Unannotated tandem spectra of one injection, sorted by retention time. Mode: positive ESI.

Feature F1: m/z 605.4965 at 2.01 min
mass_to_charge = [545.4927, 170.9574, 152.9463, 545.9933, 565.9619, 188.9680, 137.9234, 247.9327, 489.4873, 248.9175, 155.9358, 123.9920, 546.4922, 173.9467, 544.4941, 576.0161, 575.4868, 566.4930, 319.9333, 523.9575, 172.9589, 536.4754, 453.9521, 163.0427, 576.5084, 153.9470, 171.9596, 299.9385]
ab = [100, 79, 41, 21, 15, 14, 13, 11, 10, 10, 10, 9, 9, 9, 9, 9, 8, 8, 7, 7, 7, 6, 5, 5, 5, 4, 4, 4]

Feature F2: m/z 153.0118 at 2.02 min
mass_to_charge = [97.0080, 78.9962, 123.0095, 101.0144, 140.9791, 141.0175, 118.0160, 141.9873, 110.0200, 120.9909, 88.9662, 88.9925, 150.9697, 108.9894, 104.9922, 79.0264, 142.0168, 104.9598, 106.9730, 120.0220, 87.9570, 123.9826, 90.9504, 76.9634, 90.9783, 115.0190, 116.9997, 143.9832]
ab = [100, 53, 50, 47, 44, 36, 29, 22, 20, 14, 13, 11, 11, 10, 9, 9, 8, 8, 7, 7, 7, 6, 6, 6, 5, 5, 5, 5]

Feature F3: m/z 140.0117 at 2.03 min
mass_to_charge = [97.0082, 99.0038, 124.9646, 110.0095, 101.9917, 78.9936, 81.0156, 117.0150, 135.9880, 107.9655, 131.9946, 101.0114, 120.9488, 127.9921, 111.9634, 109.9819, 119.0120, 98.0124, 90.9804, 108.9889]
ab = [100, 83, 71, 25, 22, 16, 16, 16, 14, 14, 12, 12, 12, 12, 12, 11, 10, 9, 8, 5]

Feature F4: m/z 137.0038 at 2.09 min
mass_to_charge = [95.0090, 86.9930, 95.9986, 104.0153, 86.0034, 116.0066, 76.9978, 77.9848, 125.0107, 87.9962, 91.0408, 116.9934, 105.0041, 78.0143, 87.9252, 71.9727]
ab = [100, 90, 66, 55, 28, 15, 12, 9, 8, 6, 5, 5, 5, 5, 4, 4]

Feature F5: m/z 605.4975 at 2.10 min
mass_to_charge = [170.9590, 545.4854, 152.9495, 155.9349, 545.9880, 575.4822, 188.9710, 247.9313, 544.4915, 565.9596, 575.9962, 489.4912, 175.9888, 546.9897, 453.9568, 288.0058, 154.9388, 248.9186, 546.5046, 567.3550, 424.9345, 454.9316, 536.4897, 272.9849, 153.9404, 527.9678, 527.4672, 566.9747]
ab = [100, 68, 43, 23, 22, 14, 13, 13, 13, 10, 10, 9, 8, 8, 7, 6, 6, 6, 6, 5, 5, 5, 5, 5, 5, 5, 5, 5]

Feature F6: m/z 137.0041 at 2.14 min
mass_to_charge = [95.9987, 86.9925, 95.0096, 77.9882, 104.0141, 86.0029, 96.9984, 125.0121, 118.9486, 116.0054, 99.0062, 90.0041]
ab = [100, 78, 70, 28, 27, 22, 8, 7, 7, 5, 5, 4]

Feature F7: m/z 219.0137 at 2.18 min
mass_to_charge = [159.0075, 143.9844, 140.9947, 158.9556, 141.9850, 108.9616, 109.0025]
ab = [100, 38, 12, 10, 6, 5, 5]

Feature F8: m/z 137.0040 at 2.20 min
mass_to_charge = [95.0089, 86.9927, 95.9991, 104.0140, 86.0034, 77.9867, 116.0058, 80.0098, 125.0131, 78.9869, 99.0063, 96.9995, 102.9523]
ab = [100, 80, 78, 47, 29, 25, 17, 11, 9, 8, 6, 5, 5]

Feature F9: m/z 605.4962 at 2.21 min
mass_to_charge = [545.4925, 170.9590, 152.9475, 155.9342, 545.9887, 575.4944, 188.9687, 173.9415, 565.9705, 546.4939, 566.4816, 536.4929, 137.9238, 172.9515, 171.9559, 138.9294, 153.9443, 247.9330, 544.9786, 321.9294, 453.9529, 322.9253, 123.9925, 150.9522, 575.9984, 565.6919, 256.9838, 545.5588]
ab = [100, 74, 50, 36, 30, 24, 23, 19, 16, 12, 11, 11, 10, 9, 9, 9, 8, 8, 8, 8, 7, 7, 7, 6, 6, 5, 5, 5]

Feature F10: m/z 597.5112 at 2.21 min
mass_to_charge = [528.4992, 519.4954, 537.5034, 451.4916, 507.4959, 529.0020, 136.9733, 453.9471, 170.9592, 152.9465, 529.5051, 519.7483, 185.9541, 545.9565, 172.9937, 398.0161, 271.9294, 154.9845, 549.8257, 566.9561, 565.9687, 102.0923, 245.8953, 530.0136, 517.5170, 340.9341, 528.3804, 172.9618]
ab = [100, 45, 27, 16, 13, 13, 12, 12, 10, 10, 9, 8, 8, 8, 7, 7, 6, 6, 6, 5, 5, 5, 5, 5, 5, 5, 5, 5]

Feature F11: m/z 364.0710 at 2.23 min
mass_to_charge = [303.0515, 305.0422, 153.0068, 287.0312, 261.0522, 185.0138, 203.0221, 85.0310, 334.0637, 284.9471, 129.0561, 159.0004, 98.9765, 143.0082, 149.0270, 184.0009, 97.0289, 360.0263, 349.0418, 71.0444, 302.1111, 223.0155, 225.9350, 227.0007, 304.0551, 158.0267, 359.0004, 126.9696]
ab = [100, 55, 33, 26, 25, 24, 24, 22, 21, 21, 19, 18, 18, 18, 17, 16, 16, 16, 16, 15, 14, 14, 14, 14, 13, 13, 13, 13]

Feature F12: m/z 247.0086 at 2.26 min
mass_to_charge = [159.0065, 187.0020, 186.9285, 171.9052, 143.9836, 143.0111, 168.9921, 168.9191, 153.8947, 125.0019, 189.9160, 90.9029, 140.9960, 125.9741, 127.9883, 153.9727, 172.9034, 107.9126, 169.9989]
ab = [100, 89, 78, 65, 48, 47, 39, 34, 24, 22, 16, 15, 9, 6, 6, 5, 5, 4, 4]

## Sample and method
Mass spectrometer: Maxis II HD Bruker q-TOF
Run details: run type: standard
Dataset: NIH NPAC ACONN Natural Products 2179 Standards analyzed by untargeted LC-MS/MS in positive ion mode part 2
Repository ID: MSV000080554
